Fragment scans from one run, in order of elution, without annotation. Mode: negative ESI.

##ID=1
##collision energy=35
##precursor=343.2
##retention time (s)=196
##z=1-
- 154.8 248
- 185.0 938
- 186.1 908
- 207.2 213
- 213.1 323
- 234.1 332
- 274.9 1000
- 275.5 192
- 281.4 772
- 282.2 239
- 283.4 407
- 285.3 299
- 295.3 276
- 299.5 573
- 311.2 312
- 313.2 203
- 324.3 351
- 325.3 508

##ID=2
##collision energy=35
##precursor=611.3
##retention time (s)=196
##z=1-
- 279.3 172
- 474.4 42
- 475.5 124
- 476.5 1000
- 542.5 45

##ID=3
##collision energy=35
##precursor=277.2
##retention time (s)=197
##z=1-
- 208.9 64
- 233.1 1000
- 234.2 208

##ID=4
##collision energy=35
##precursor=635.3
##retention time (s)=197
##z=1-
- 303.3 135
- 500.4 1000

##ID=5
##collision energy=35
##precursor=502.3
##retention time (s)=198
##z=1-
- 259.3 112
- 277.2 344
- 303.6 473
- 304.3 1000
- 365.2 99
- 366.9 130
- 417.5 171
- 433.0 474
- 434.4 502
- 435.4 236
- 444.9 120
- 455.4 194
- 457.4 90
- 465.8 295
- 466.5 778
- 467.5 133
- 484.8 216
- 485.6 101

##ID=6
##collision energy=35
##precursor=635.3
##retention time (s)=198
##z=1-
- 303.3 152
- 500.4 1000

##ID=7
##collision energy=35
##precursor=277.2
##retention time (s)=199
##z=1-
- 209.1 45
- 233.2 1000
- 234.2 138

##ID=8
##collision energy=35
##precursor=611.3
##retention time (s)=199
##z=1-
- 279.3 142
- 476.3 1000

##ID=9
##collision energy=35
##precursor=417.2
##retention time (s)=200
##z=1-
- 275.2 71
- 289.1 1000
- 290.2 595
- 291.2 90
- 303.2 71
- 349.4 32
- 402.3 30

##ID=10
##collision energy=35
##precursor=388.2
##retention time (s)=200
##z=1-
- 124.0 266
- 136.8 90
- 159.1 99
- 277.3 84
- 283.1 105
- 288.5 98
- 290.1 80
- 306.6 164
- 319.3 267
- 321.2 1000
- 322.3 460
- 329.3 75
- 331.0 81
- 341.3 231
- 342.2 93
- 343.3 128
- 359.6 90
- 369.0 85

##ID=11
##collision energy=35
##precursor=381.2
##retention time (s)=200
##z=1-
- 122.8 154
- 233.3 169
- 242.2 185
- 244.1 369
- 253.3 414
- 266.9 308
- 297.4 128
- 310.5 210
- 312.3 407
- 313.3 1000
- 321.4 724
- 322.4 373
- 334.9 236
- 337.5 678
- 339.4 315
- 349.3 264
- 362.4 148
- 363.4 839

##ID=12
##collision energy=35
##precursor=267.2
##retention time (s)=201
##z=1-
- 96.9 121
- 153.2 62
- 173.2 125
- 179.1 94
- 180.2 123
- 194.9 90
- 198.0 211
- 199.0 585
- 201.2 65
- 207.1 235
- 209.1 154
- 221.1 79
- 223.4 1000
- 224.2 272
- 237.9 104
- 239.5 114
- 240.3 119
- 248.1 86

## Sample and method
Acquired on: Thermo LTQ XL
Run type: pooled QC
Sample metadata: material: Blood (plasma); chromatography: Reversed phase; Agilent Pursuit 5 C18 (150 x 2.1mm, 5um)
Study: Development of Novel Pancreatic Cancer Diagnostic Biomarkers via Lipidomic Profiling - Untargeted metabolomics in mice plasma
